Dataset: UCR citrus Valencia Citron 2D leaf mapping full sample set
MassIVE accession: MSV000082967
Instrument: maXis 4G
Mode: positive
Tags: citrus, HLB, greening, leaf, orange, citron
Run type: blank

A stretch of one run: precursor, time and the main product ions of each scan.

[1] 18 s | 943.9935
# S, above 30% of base peak
943.992
# M, 5-30%
359.905,365.309,560.951,586.744,719.998,728.554,769.891,922.027,932.668
# W, below 5%
565.965,693.831,793.567,810.600

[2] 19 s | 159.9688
# S, above 30% of base peak
141.957,159.968
# M, 5-30%
84.956,89.937,90.945,101.962,106.941,107.946,113.961,115.940,116.003,117.953,131.967,133.946,141.088,148.976
# W, below 5%
89.964

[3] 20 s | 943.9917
# S, above 30% of base peak
943.989
# M, 5-30%
358.945,376.833,384.902,635.164,698.804,743.989,771.733,784.946,792.700,839.112,922.020,940.997
# W, below 5%
547.921,769.744,934.157,939.649

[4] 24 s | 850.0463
# S, above 30% of base peak
808.000
# M, 5-30%
227.921,243.951,245.937,247.940,250.908,285.878,299.932,339.929,360.921,451.931,480.864,666.936,675.971,677.989,685.739,695.974,730.670,753.800,776.623,808.986,850.048
# W, below 5%
604.673

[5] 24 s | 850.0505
# S, above 30% of base peak
299.928,807.997
# M, 5-30%
228.912,230.927,241.948,245.940,319.931,338.945,374.675,400.002,431.951,432.951,441.988,458.809,482.985,520.724,539.808,543.972,563.972,583.859,621.670,630.824,655.710,656.847,675.979,772.060,809.003,809.972

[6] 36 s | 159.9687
# S, above 30% of base peak
159.968
# M, 5-30%
100.133,106.940,113.965,116.984,128.949,129.951,132.960,141.957,142.959,143.974,146.973,148.960,148.981

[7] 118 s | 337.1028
# S, above 30% of base peak
125.087,158.924,170.058,185.049,196.999,228.937,237.013,241.863,252.860,263.043,271.005,283.057,287.978,300.978,302.184,302.948,311.891,314.136,318.898,331.246,332.020,335.139

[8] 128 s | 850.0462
# S, above 30% of base peak
807.994
# M, 5-30%
158.061,231.922,317.940,319.946,320.972,337.951,452.913,472.959,475.929,483.140,531.279,555.322,635.951,638.987,676.007,680.840,694.839,705.836,710.373,728.773,807.858,807.909,809.002,850.056

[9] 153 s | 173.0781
# S, above 30% of base peak
173.079
# M, 5-30%
87.047,113.986,128.949,131.923,132.005,139.018,143.965,143.994,149.939,149.958,149.990,150.015,150.052,150.979,153.955,156.065

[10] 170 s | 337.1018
# S, above 30% of base peak
337.102
# M, 5-30%
115.963,123.113,193.085,198.934,201.058,228.979,233.997,250.880,258.199,267.033,274.982,275.276,276.102,289.892,297.125,297.944,330.921,331.721

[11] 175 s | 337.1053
# S, above 30% of base peak
337.104
# M, 5-30%
140.000,145.084,158.023,166.072,255.071,272.911,273.003,276.944,301.080,302.889,335.125

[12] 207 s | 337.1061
# S, above 30% of base peak
337.105
# M, 5-30%
81.035,167.950,183.037,195.969,215.999,219.966,222.935,233.011,235.955,236.958,238.021,240.033,252.923,272.130,275.021,277.885,288.991,308.954,314.140,320.079,322.895,323.920,331.400
# W, below 5%
196.029

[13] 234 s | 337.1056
# S, above 30% of base peak
90.062,135.946,175.836,176.973,189.930,194.986,210.920,212.977,222.946,228.030,233.904,244.948,252.942,255.911,264.861,264.928,265.101,266.055,268.926,272.907,277.947,281.967,291.931,313.898,316.940,317.122,318.844,333.075

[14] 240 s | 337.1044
# S, above 30% of base peak
337.105
# M, 5-30%
191.036,203.034,220.977,222.960,238.014,244.962,249.998,254.920,257.039,265.958,279.003,279.075,295.859,300.802,307.980,312.080,326.942,331.222
# W, below 5%
202.977,245.927,252.964,282.941,332.838

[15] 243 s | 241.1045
# S, above 30% of base peak
241.105
# M, 5-30%
140.998,151.051,158.999,160.006,178.986,187.008,200.089,201.046,201.878,208.103,208.127,211.995,219.985,225.027,227.953
# W, below 5%
168.988

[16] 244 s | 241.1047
# S, above 30% of base peak
241.104
# M, 5-30%
97.030,115.989,131.980,133.041,140.987,150.967,159.114,171.906,177.021,177.995,187.008,189.021,201.024,212.974,215.019,216.950,220.956,221.074,222.073
# W, below 5%
186.139

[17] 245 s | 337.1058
# S, above 30% of base peak
337.108
# M, 5-30%
138.040,145.016,184.916,189.047,218.051,233.105,236.919,254.953,268.886,269.959,270.938,277.073,279.249,282.057,306.992,311.942,319.280,326.953,335.118,335.186,335.323
# W, below 5%
312.941

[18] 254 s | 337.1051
# S, above 30% of base peak
337.104
# M, 5-30%
151.017,155.989,160.963,190.019,213.911,227.926,231.984,250.936,264.905,267.908,284.983,309.990,319.030
# W, below 5%
259.949,285.182,309.139

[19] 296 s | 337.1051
# S, above 30% of base peak
337.107
# M, 5-30%
84.957,114.961,134.995,150.976,159.024,187.020,188.028,203.990,209.013,223.016,227.203,228.913,234.857,249.896,272.073,296.956,299.937,301.938,305.908,307.980,312.055,314.992,330.922,335.221

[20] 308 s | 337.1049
# S, above 30% of base peak
337.107
# M, 5-30%
145.105,177.881,194.981,201.969,260.811,282.887,283.934,284.922,294.916,297.931,315.113,317.118,318.962,319.144,323.995,326.067,327.946,335.036,335.204

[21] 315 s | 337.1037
# S, above 30% of base peak
337.102
# M, 5-30%
113.132,120.031,187.087,200.040,211.035,216.911,221.042,229.934,233.036,247.030,247.940,256.996,261.879,265.936,272.995,285.258,306.981,315.044,316.031
# W, below 5%
252.042,316.923

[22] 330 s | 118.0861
# S, above 30% of base peak
118.087
# M, 5-30%
116.482

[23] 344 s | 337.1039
# S, above 30% of base peak
337.106
# M, 5-30%
125.034,126.970,141.887,181.053,188.919,194.987,205.014,210.897,230.883,236.927,242.003,244.971,254.948,257.963,259.856,268.003,278.962,280.970,283.929,300.924,310.861,310.953,313.908,327.334,331.212
# W, below 5%
309.926,323.927

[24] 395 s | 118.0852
# S, above 30% of base peak
118.085
# M, 5-30%
76.932

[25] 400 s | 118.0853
# S, above 30% of base peak
118.086
# M, 5-30%
117.958

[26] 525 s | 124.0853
# S, above 30% of base peak
124.086
# M, 5-30%
99.946,107.060,115.959

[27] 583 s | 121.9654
# S, above 30% of base peak
121.964
# W, below 5%
109.520

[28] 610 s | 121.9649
# S, above 30% of base peak
121.966
# M, 5-30%
118.033

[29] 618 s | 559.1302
# S, above 30% of base peak
559.129
# M, 5-30%
169.051,177.975,209.869,249.928,285.825,329.923,408.000,446.118,497.742,510.844,514.670,515.103,545.051,551.239,555.031,556.608

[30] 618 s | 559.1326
# S, above 30% of base peak
559.140
# M, 5-30%
162.907,212.907,223.076,241.118,281.963,300.056,313.878,371.178,373.089,415.851,434.077,510.897,541.031
# W, below 5%
525.132

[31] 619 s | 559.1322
# S, above 30% of base peak
559.130
# W, below 5%
173.993,186.887,215.890,216.898,223.057,226.049,238.895,268.982,295.960,299.086,319.223,332.897,357.066,372.070,372.112,373.105,377.906,382.842,387.175,407.861,407.947,520.169

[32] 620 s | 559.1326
# S, above 30% of base peak
559.131
# W, below 5%
87.975,175.110,225.054,227.041,243.128,288.075,297.079,301.056,336.040,358.059,362.995,371.096,373.103,398.842,466.839,489.925,490.868,515.226,522.143,530.096,535.902,548.512,557.367

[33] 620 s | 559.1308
# S, above 30% of base peak
559.133
# W, below 5%
171.066,210.025,223.069,257.055,314.078,339.211,376.094,387.264,557.189

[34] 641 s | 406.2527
# S, above 30% of base peak
406.253
# M, 5-30%
196.113
# W, below 5%
100.943,119.084,190.022,390.225,391.223

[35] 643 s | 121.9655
# S, above 30% of base peak
121.966
# M, 5-30%
98.951,107.063

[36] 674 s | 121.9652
# S, above 30% of base peak
121.966
# M, 5-30%
116.967
# W, below 5%
80.939

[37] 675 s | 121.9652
# S, above 30% of base peak
121.965
# M, 5-30%
80.048,110.011,111.029

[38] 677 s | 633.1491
# S, above 30% of base peak
633.149
# M, 5-30%
373.101
# W, below 5%
75.043,283.977,286.982,288.009,299.075,300.062,325.129,346.030,353.887,355.984,357.073,371.122,372.102,374.093,375.257,434.969,440.811,440.934,448.157,479.221,502.047,530.137,551.753,601.900,629.994,630.449

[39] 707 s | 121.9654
# S, above 30% of base peak
121.964
# W, below 5%
110.513

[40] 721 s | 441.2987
# S, above 30% of base peak
441.298
# M, 5-30%
152.965,184.890,245.951,292.272,324.346,343.069,439.225
# W, below 5%
82.947,167.985,173.993,254.300,273.905,300.947,314.973,315.157,327.911,404.790,418.063,423.862,435.077,439.256

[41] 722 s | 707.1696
# S, above 30% of base peak
707.171
# M, 5-30%
195.073,225.061,226.042,232.989,248.076,267.982,299.084,301.075,355.069,357.069,361.030,369.932,372.101,373.098,382.735,415.037,444.882,446.119,448.831,452.720,488.489,491.658,508.214,508.858,579.969,692.964,703.998

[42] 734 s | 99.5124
# S, above 30% of base peak
97.009
# M, 5-30%
80.939,88.002,97.511,99.513

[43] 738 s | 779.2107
# S, above 30% of base peak
693.999,779.209
# M, 5-30%
149.043,184.893,210.069,216.992,223.065,225.028,251.162,275.096,282.065,285.007,286.005,298.076,299.060,299.105,343.010,345.101,346.969,355.073,357.077,361.020,364.023,371.099,451.271,506.670,736.010,776.609

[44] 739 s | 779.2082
# S, above 30% of base peak
779.206
# M, 5-30%
223.063,372.102,693.986,777.544
# W, below 5%
80.950,169.056,243.938,275.852,286.012,297.086,298.093,301.054,356.063,358.068,359.027,371.098,373.095,414.814,430.090,432.080,441.302,447.114,555.021,607.741,736.034,738.272,776.218

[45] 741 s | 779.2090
# S, above 30% of base peak
779.205
# M, 5-30%
212.067,225.068,268.972,302.994,355.072,371.094,372.111,437.012,445.131,449.114,497.926,595.629
# W, below 5%
237.042,282.045,283.040,285.009,297.086,298.083,299.067,300.083,301.039,371.232,373.092,446.117,468.723,579.972,736.014

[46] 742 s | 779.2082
# S, above 30% of base peak
779.212
# M, 5-30%
197.058,248.995,253.104,268.980,282.051,283.033,285.015,299.080,300.057,301.059,315.922,317.878,321.327,355.081,356.064,357.079,358.064,360.999,371.097,400.061,430.081,484.711,599.633,612.993,625.717,693.984,776.255

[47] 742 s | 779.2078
# S, above 30% of base peak
779.205
# M, 5-30%
223.066,299.064,301.057,357.069,371.092,372.070,372.101,373.101,445.060,447.126,693.992,736.008
# W, below 5%
115.963,225.039,226.042,237.966,240.097,267.996,288.215,300.044,301.163,371.130,446.117,588.541,662.440,739.897,755.713

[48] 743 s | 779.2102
# S, above 30% of base peak
779.209
# M, 5-30%
223.067,356.072,371.098,373.106,374.099,777.489
# W, below 5%
80.949,119.951,153.104,248.920,256.082,265.189,284.814,294.896,300.087,301.059,301.080,360.030,361.031,372.094,410.010,446.118,447.134,509.951,595.170,762.599,772.864

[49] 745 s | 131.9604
# S, above 30% of base peak
121.964
# M, 5-30%
89.001,123.963

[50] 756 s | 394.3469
# S, above 30% of base peak
394.347
# M, 5-30%
108.010,132.050,134.098,158.942,162.105,168.045,181.082,226.953,228.919,229.015,248.038,301.795,313.203,322.267

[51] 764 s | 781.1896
# S, above 30% of base peak
781.185
# W, below 5%
149.044,168.039,191.907,223.064,225.047,226.041,239.093,299.072,301.059,315.925,355.078,356.075,357.070,359.026,361.024,361.055,371.100,372.102,373.102,445.128,446.114,447.116,718.041,736.021,778.090,779.242,779.526
